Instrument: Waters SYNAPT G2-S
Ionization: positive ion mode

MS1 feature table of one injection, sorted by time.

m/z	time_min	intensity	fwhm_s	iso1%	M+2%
425.3039	5.21	6.8e3	30	-	-
629.3296	5.21	5.2e3	21	-	-
554.3472	5.21	4.6e3	26	-	-
441.2989	5.21	4.0e3	26	-	-
261.1633	5.21	3.9e3	21	-	-
573.3398	5.21	3.5e3	47	-	-
453.2988	5.21	3.2e3	81	-	-
323.2365	5.21	3.1e3	55	-	-
203.1431	5.21	3.0e3	217	-	-
512.3330	5.21	2.6e3	55	-	-
307.2412	5.27	1.2e4	21	-	-
761.4700	5.27	1.2e4	39	52	-
406.2938	5.27	1.1e4	21	-	-
455.3141	5.27	9.4e3	21	33	-
473.3243	5.27	8.6e3	30	39	-
431.3138	5.27	8.5e3	30	-	-
427.2833	5.27	8.4e3	18	-	-
409.3086	5.27	8.2e3	30	-	-
596.3306	5.27	8.0e3	39	35	-
437.3037	5.27	7.9e3	30	-	-
645.3235	5.27	7.9e3	26	-	-
407.2942	5.27	7.5e3	30	-	-
445.2329	5.27	6.3e3	21	-	-
395.2929	5.27	5.9e3	35	-	-
445.2934	5.27	5.7e3	26	-	-
243.1374	5.27	5.5e3	18	-	-
308.1041	5.27	5.1e3	23	-	-
471.3085	5.27	5.0e3	26	-	-
443.3130	5.27	4.6e3	21	-	-
432.3138	5.27	4.2e3	34	-	-
485.2510	5.27	4.0e3	176	-	-
409.2727	5.27	3.8e3	21	-	-
333.2208	5.27	3.8e3	69	-	-
571.3262	5.27	3.6e3	21	-	-
590.3417	5.27	3.2e3	25	-	-
289.2152	5.27	3.1e3	64	-	-
419.2931	5.27	3.0e3	18	-	-
554.2874	5.27	2.9e3	107	-	-
428.3212	5.27	2.8e3	44	-	-
446.2711	5.36	1.3e4	14	-	-
680.3619	5.36	1.1e4	23	40	-
385.2728	5.36	1.1e4	23	-	-
649.3563	5.36	8.3e3	26	-	-
426.3000	5.36	8.3e3	26	-	-
311.2362	5.36	4.3e3	23	-	-
439.2862	5.36	2.9e3	17	-	-
761.2181	5.36	2.8e3	248	-	-
341.0177	5.36	2.7e3	34	-	-
489.1006	5.42	1.3e4	14	-	-
240.2321	5.42	8.5e3	69	-	-
664.3426	5.42	7.2e3	21	-	-
512.2660	5.42	6.7e3	64	-	-
538.3825	5.42	6.4e3	16	-	-
530.2777	5.42	5.7e3	42	-	-
416.3003	5.42	4.8e3	26	-	-
644.3740	5.42	4.5e3	21	-	-
268.2630	5.42	3.7e3	65	-	-
545.3321	5.50	7.9e3	21	-	-
454.3512	5.50	1.8e3	35	-	-
351.2313	5.56	1.1e4	46	-	-
325.2128	5.56	5.7e3	51	-	-
443.2185	5.56	4.6e3	16	-	-
665.3582	5.56	4.0e3	39	-	-
246.1558	5.56	3.7e3	42	-	-
550.6266	5.56	1.9e3	119	-	-
263.1390	5.63	1.3e4	42	-	-
616.3444	5.63	6.1e3	16	-	-
374.2510	5.63	3.9e3	16	-	-
173.0948	5.63	2.1e3	21	-	-
505.2899	5.71	1.2e4	21	32	-
243.1016	5.71	9.9e3	16	-	-
510.2864	5.71	7.9e3	39	-	-
595.3244	5.71	7.2e3	25	-	-
287.2367	5.71	7.2e3	12	-	-
383.1117	5.71	6.0e3	39	-	-
484.3618	5.71	5.5e3	21	-	-
436.1589	5.71	5.4e3	34	-	-
671.3376	5.71	5.1e3	60	-	-
421.2705	5.71	4.5e3	25	-	-
123.0442	5.71	4.2e3	39	-	-
441.2388	5.71	3.4e3	21	-	-
120.0810	5.77	8.1e3	34	-	-
534.2937	5.77	7.6e3	46	-	-
489.3169	5.77	4.5e3	55	-	-
558.2929	5.77	2.8e3	26	-	-
415.1006	5.77	1.7e3	26	-	-
446.2707	5.86	1.1e4	54	-	-
562.3243	5.86	2.6e3	47	-	-
109.1014	5.86	2.5e3	85	-	-
123.1171	5.86	2.2e3	42	-	-
411.3237	5.86	2.1e3	42	-	-
205.1220	5.86	2.1e3	21	-	-
201.1636	5.92	1.2e4	60	-	-
518.2861	5.92	1.2e4	21	36	-
448.3037	5.92	1.0e4	26	33	-
287.2001	5.92	9.9e3	42	19	-
133.1013	5.92	9.8e3	67	-	-
299.2002	5.92	9.7e3	39	19	-
187.1481	5.92	9.3e3	67	-	-
119.0857	5.92	9.2e3	72	-	-
521.1807	5.92	8.8e3	17	-	-
799.5698	5.92	8.7e3	14	32	-
834.6048	5.92	8.3e3	17	-	-
301.2152	5.92	7.4e3	39	-	-
105.0700	5.92	7.0e3	67	-	-
485.2052	5.92	5.6e3	12	-	-
221.1536	5.92	5.6e3	42	-	-
107.0855	5.92	5.3e3	55	-	-
186.1360	5.92	5.3e3	201	-	-
355.9392	5.92	5.2e3	30	-	-
193.1222	5.92	5.2e3	34	-	-
207.1379	5.92	5.0e3	42	-	-
469.2305	5.92	4.9e3	21	-	-
117.0702	5.92	4.9e3	72	-	-
189.1637	5.92	4.8e3	67	-	-
135.1170	5.92	4.7e3	226	-	-
233.1531	5.92	4.4e3	60	-	-
489.2323	5.92	4.3e3	16	-	-
121.1014	5.92	4.1e3	86	-	-
275.1997	5.92	4.0e3	37	-	-
167.1066	5.92	3.8e3	37	-	-
235.1687	5.92	3.7e3	47	-	-
822.5332	5.92	3.5e3	30	-	-
249.1846	5.92	3.3e3	37	-	-
149.1328	5.92	3.1e3	85	-	-
181.1225	5.92	2.9e3	34	-	-
195.1380	5.92	2.7e3	37	-	-
381.2499	5.92	2.5e3	34	-	-
219.1373	5.92	2.5e3	21	-	-
153.0910	5.92	2.3e3	30	-	-
703.3059	6.00	1.3e4	46	32	15
647.3396	6.00	9.3e3	72	48	-
187.0966	6.00	7.7e3	30	-	-
428.2788	6.00	7.2e3	67	-	-
304.2115	6.00	6.5e3	25	-	-
798.5341	6.00	6.4e3	30	-	-
844.5230	6.00	5.9e3	35	63	-
820.5216	6.00	5.6e3	34	53	-
397.1837	6.00	5.5e3	12	-	-
343.2626	6.00	5.2e3	43	-	-
209.1535	6.00	4.7e3	72	-	-
486.2812	6.00	4.7e3	17	-	-
780.5493	6.00	4.4e3	30	75	-
507.2615	6.00	4.1e3	30	-	-
410.2693	6.00	4.0e3	34	-	-
502.3123	6.00	3.6e3	30	-	-
284.1364	6.00	2.7e3	21	-	-
824.5521	6.00	2.5e3	30	-	-
514.2813	6.06	1.2e4	30	42	-
673.3523	6.06	7.5e3	35	54	-
397.3089	6.06	6.3e3	39	-	-
531.3058	6.06	4.8e3	30	-	-
687.3331	6.06	4.7e3	30	-	-
536.2634	6.06	4.7e3	42	-	-
539.2611	6.06	4.6e3	17	-	-
443.2224	6.06	3.8e3	16	-	-
415.3185	6.06	3.6e3	39	-	-
226.1799	6.06	3.5e3	85	-	-
593.2363	6.06	2.9e3	25	-	-
100.0758	6.06	2.8e3	63	-	-
574.2182	6.06	2.5e3	46	-	-
590.1936	6.06	2.3e3	37	-	-
727.2812	6.06	2.2e3	16	-	-
598.3376	6.06	2.2e3	21	-	-
230.2477	6.06	1.9e3	105	-	-
311.2006	6.06	1.9e3	21	-	-
429.2602	6.12	1.2e4	25	28	-
116.0707	6.12	1.1e4	47	-	-
554.2762	6.12	9.1e3	21	-	-
285.1225	6.12	7.1e3	26	-	-
360.3618	6.12	6.4e3	174	30	-
246.1231	6.12	5.8e3	16	-	-
165.1021	6.12	4.7e3	12	-	-
447.2777	6.12	3.7e3	30	-	-
302.1490	6.12	3.7e3	21	-	-
441.1875	6.12	3.6e3	16	-	-
393.2397	6.12	3.0e3	25	-	-
558.3541	6.12	2.7e3	21	-	-
230.1595	6.12	2.6e3	25	-	-
456.3116	6.12	2.6e3	21	-	-
669.4002	6.12	2.4e3	42	-	-
378.1711	6.12	2.2e3	21	-	-
514.5333	6.12	2.0e3	89	-	-
169.1334	6.12	1.9e3	56	-	-
501.3171	6.12	1.7e3	21	-	-
326.3772	6.12	1.6e3	109	-	-
552.2698	6.21	1.3e4	14	30	-
608.2359	6.21	1.2e4	17	-	-
626.3113	6.21	9.7e3	17	38	-
385.2726	6.21	9.7e3	21	-	-
648.2943	6.21	8.6e3	17	-	-
542.2262	6.21	8.1e3	26	-	-
427.1716	6.21	8.0e3	17	-	-
421.3085	6.21	7.4e3	35	-	-
177.1639	6.21	7.2e3	17	-	-
592.2615	6.21	7.1e3	14	-	-
302.1956	6.21	6.7e3	21	-	-
457.3289	6.21	6.4e3	43	-	-
411.1982	6.21	6.4e3	26	-	-
495.2587	6.21	4.2e3	33	-	-
359.2579	6.21	3.5e3	33	-	-
284.3307	6.21	3.0e3	219	-	-
323.2366	6.21	2.8e3	17	-	-
721.5032	6.21	2.4e3	77	-	-
127.1234	6.21	2.3e3	17	-	-
610.1767	6.21	1.7e3	35	-	-
240.2685	6.21	1.6e3	85	-	-
527.2522	6.21	1.6e3	30	-	-
512.2231	6.21	1.6e3	30	-	-
508.3008	6.27	8.4e3	17	-	-
548.2939	6.27	7.1e3	17	-	-
441.2393	6.27	3.7e3	12	-	-
615.3498	6.27	3.0e3	51	-	-
269.2261	6.35	1.1e4	17	-	-
339.2884	6.35	9.9e3	26	-	-
661.2679	6.35	7.7e3	17	-	-
538.2568	6.35	7.4e3	42	-	-
581.3067	6.35	7.1e3	21	-	-
563.2951	6.35	6.3e3	21	-	-
522.2830	6.35	5.7e3	73	-	-
287.2361	6.35	4.9e3	17	-	-
363.2874	6.35	4.5e3	22	-	-
155.0106	6.35	3.2e3	26	-	-
563.3325	6.35	2.9e3	35	-	-
612.1802	6.35	1.1e3	76	-	-
756.3759	6.41	1.2e4	17	41	-
269.0877	6.41	8.3e3	17	-	-
120.0195	6.41	7.0e3	17	-	-
734.3958	6.41	6.4e3	17	-	-
235.0139	6.41	4.6e3	21	-	-
337.2740	6.41	4.4e3	17	-	-
329.0255	6.49	8.9e3	21	-	-
344.9993	6.49	7.1e3	21	-	-
537.2809	6.49	6.8e3	16	-	-
526.2531	6.49	4.5e3	33	-	-
549.3036	6.49	3.5e3	26	-	-
313.0515	6.49	3.1e3	17	-	-
595.2842	6.49	2.9e3	21	-	-
599.2655	6.49	2.6e3	30	-	-
370.2439	6.49	1.2e3	16	-	-
482.2914	6.56	1.1e4	26	29	-
173.0811	6.56	9.3e3	21	-	-
537.3190	6.56	9.3e3	17	-	-
423.1970	6.56	8.5e3	34	-	-
531.2947	6.56	6.2e3	30	-	-
532.2976	6.56	5.4e3	30	-	-
513.2832	6.56	4.5e3	42	-	-
623.2803	6.56	2.5e3	46	-	-
602.3498	6.56	2.0e3	21	-	-
587.3211	6.56	1.7e3	30	-	-
149.0598	6.62	4.5e3	21	-	-
423.1613	6.62	2.9e3	30	-	-
784.5812	6.62	2.0e3	63	-	-
538.2789	6.70	1.3e4	21	45	-
518.2318	6.70	1.3e4	17	32	-
682.3787	6.70	1.3e4	30	-	-
502.2573	6.70	1.3e4	21	-	-
166.0863	6.70	1.2e4	17	-	-
592.2089	6.70	1.1e4	21	-	-
411.2288	6.70	1.1e4	17	-	-
460.3052	6.70	1.1e4	17	-	-
694.1477	6.70	1.0e4	26	32	29
576.2347	6.70	9.3e3	21	-	-
635.3154	6.70	9.1e3	26	-	-
625.3578	6.70	8.9e3	17	-	-
542.2508	6.70	8.1e3	17	-	-
150.0775	6.70	8.1e3	17	-	-
395.2547	6.70	7.7e3	17	-	-
613.2801	6.70	7.6e3	17	-	-
700.3100	6.70	7.5e3	14	-	-
484.2466	6.70	7.4e3	14	-	-
710.1198	6.70	7.0e3	25	-	-
516.2973	6.70	6.5e3	26	-	-
535.3017	6.70	6.5e3	26	-	-
282.1197	6.70	5.8e3	17	-	-
678.1738	6.70	5.5e3	26	-	-
295.2056	6.70	5.5e3	21	-	-
476.3005	6.70	5.3e3	38	-	-
516.1153	6.70	4.1e3	17	-	-
663.3135	6.70	3.6e3	26	-	-
619.3420	6.70	3.3e3	14	-	-
215.1405	6.70	3.0e3	17	-	-
497.3409	6.70	2.7e3	56	-	-
155.0858	6.70	2.5e3	30	-	-
594.2054	6.70	2.4e3	35	-	-
243.1730	6.70	2.2e3	38	-	-
712.1204	6.70	2.0e3	22	-	-
560.2611	6.70	2.0e3	21	-	-
786.5979	6.70	1.9e3	21	-	-
578.2373	6.70	1.7e3	43	-	-
407.2926	6.70	1.3e3	17	-	-
617.3284	6.76	1.1e4	26	39	-
126.0222	6.76	9.6e3	21	-	-
104.1072	6.76	9.2e3	12	-	-
305.1852	6.76	8.0e3	17	-	-
299.0546	6.76	7.9e3	21	-	-
256.0971	6.76	7.5e3	17	-	-
191.0848	6.76	6.2e3	17	-	-
141.0688	6.76	6.2e3	26	-	-
533.3230	6.76	6.1e3	17	-	-
354.1733	6.76	5.4e3	17	-	-
447.0904	6.76	4.5e3	12	-	-
458.3455	6.76	3.3e3	30	-	-
185.0961	6.76	2.3e3	51	-	-
382.2052	6.76	1.9e3	22	-	-
589.3358	6.76	1.6e3	25	-	-
143.0729	6.84	9.3e3	14	-	-
132.0810	6.84	8.9e3	14	-	-
338.1889	6.84	8.1e3	26	-	-
142.0655	6.84	8.0e3	17	-	-
468.2479	6.84	7.9e3	33	40	-
299.1388	6.84	5.4e3	21	-	-
115.0544	6.84	4.3e3	17	-	-
179.0676	6.84	4.2e3	30	-	-
404.1608	6.84	3.9e3	25	-	-
282.0490	6.84	3.5e3	30	-	-
280.0963	6.84	2.2e3	169	-	-
266.0746	6.84	2.0e3	26	-	-
458.4707	6.84	1.7e3	131	-	-
283.1228	6.90	2.7e3	80	-	-
705.3204	6.90	2.5e3	80	-	-
136.0759	6.90	2.5e3	33	-	-
330.2020	6.90	2.4e3	17	-	-
455.3155	6.90	1.9e3	25	-	-
689.3479	6.90	1.8e3	33	-	-
607.3074	6.90	1.7e3	51	-	-
365.1573	6.90	1.0e3	33	-	-
638.1922	6.99	9.7e3	21	41	-
473.0830	6.99	8.7e3	16	-	-
332.2059	6.99	8.2e3	21	-	-
413.3036	6.99	7.9e3	16	-	-
537.3518	6.99	2.2e3	30	-	-
760.2091	6.99	2.1e3	33	-	-
641.1956	6.99	1.6e3	21	-	-
334.3370	6.99	1.4e3	35	-	-
469.2925	6.99	8.9e2	74	-	-
271.0597	7.05	8.8e3	26	-	-
546.3512	7.05	8.0e3	21	36	-
556.3817	7.05	6.7e3	16	-	-
612.3660	7.05	4.6e3	16	-	-
520.3364	7.05	4.4e3	54	32	-
621.2848	7.05	4.0e3	25	-	-
302.1459	7.05	3.4e3	35	-	-
454.3137	7.05	3.1e3	21	-	-
501.3297	7.05	2.5e3	21	-	-
461.2288	7.05	2.5e3	38	-	-
169.1336	7.05	1.8e3	25	-	-
585.2863	7.05	1.7e3	45	-	-
701.3263	7.05	1.5e3	30	-	-
439.1923	7.05	1.3e3	26	-	-
611.1829	7.05	1.2e3	88	-	-
322.2120	7.05	1.1e3	16	-	-
123.0552	7.05	9.9e2	71	-	-
514.3325	7.11	1.2e4	16	-	-
496.3375	7.11	1.0e4	51	-	-
615.3122	7.11	1.0e4	21	40	-
226.0685	7.11	9.5e3	12	-	-
796.5220	7.11	9.0e3	16	48	47
760.2905	7.11	8.3e3	30	-	-
558.2939	7.11	6.8e3	30	-	-
562.3241	7.11	6.5e3	16	-	-
548.3347	7.11	6.5e3	21	-	-
344.1707	7.11	6.2e3	30	-	-
844.5223	7.11	5.4e3	16	51	-
650.3239	7.11	4.7e3	12	-	-
518.3188	7.11	4.5e3	25	-	-
144.0658	7.11	4.5e3	17	-	-
759.2827	7.11	4.4e3	16	-	-
582.2944	7.11	3.7e3	16	-	-
381.2510	7.11	3.7e3	21	-	-
606.2935	7.11	3.6e3	16	-	-
134.1177	7.11	3.5e3	42	-	-
447.2708	7.11	3.4e3	16	-	-
487.3148	7.11	3.4e3	21	-	-
186.0762	7.11	3.0e3	17	-	-
560.3084	7.11	3.0e3	17	-	-
126.0550	7.11	3.0e3	12	-	-
820.5192	7.11	3.0e3	21	-	-
568.3363	7.11	2.3e3	26	-	-
100.0758	7.11	2.1e3	30	-	-
298.1865	7.11	2.0e3	21	-	-
780.5492	7.11	2.0e3	30	-	-
122.0715	7.11	2.0e3	42	-	-
184.0735	7.11	2.0e3	80	-	-
824.5526	7.11	2.0e3	21	-	-
541.2575	7.11	2.0e3	25	-	-
178.1438	7.11	2.0e3	30	-	-
171.1490	7.11	1.9e3	30	-	-
301.1158	7.11	1.9e3	30	-	-
409.1825	7.11	1.7e3	73	-	-
252.1706	7.11	1.7e3	33	-	-
200.1757	7.11	1.6e3	26	-	-
513.2946	7.11	1.5e3	43	-	-
204.1128	7.11	1.4e3	21	-	-
162.1126	7.11	1.3e3	33	-	-
536.1629	7.11	1.1e3	59	-	-
413.2649	7.19	1.2e4	14	-	-
579.2913	7.19	1.2e4	12	-	-
429.2388	7.19	1.0e4	17	-	-
832.2384	7.19	7.5e3	174	80	67
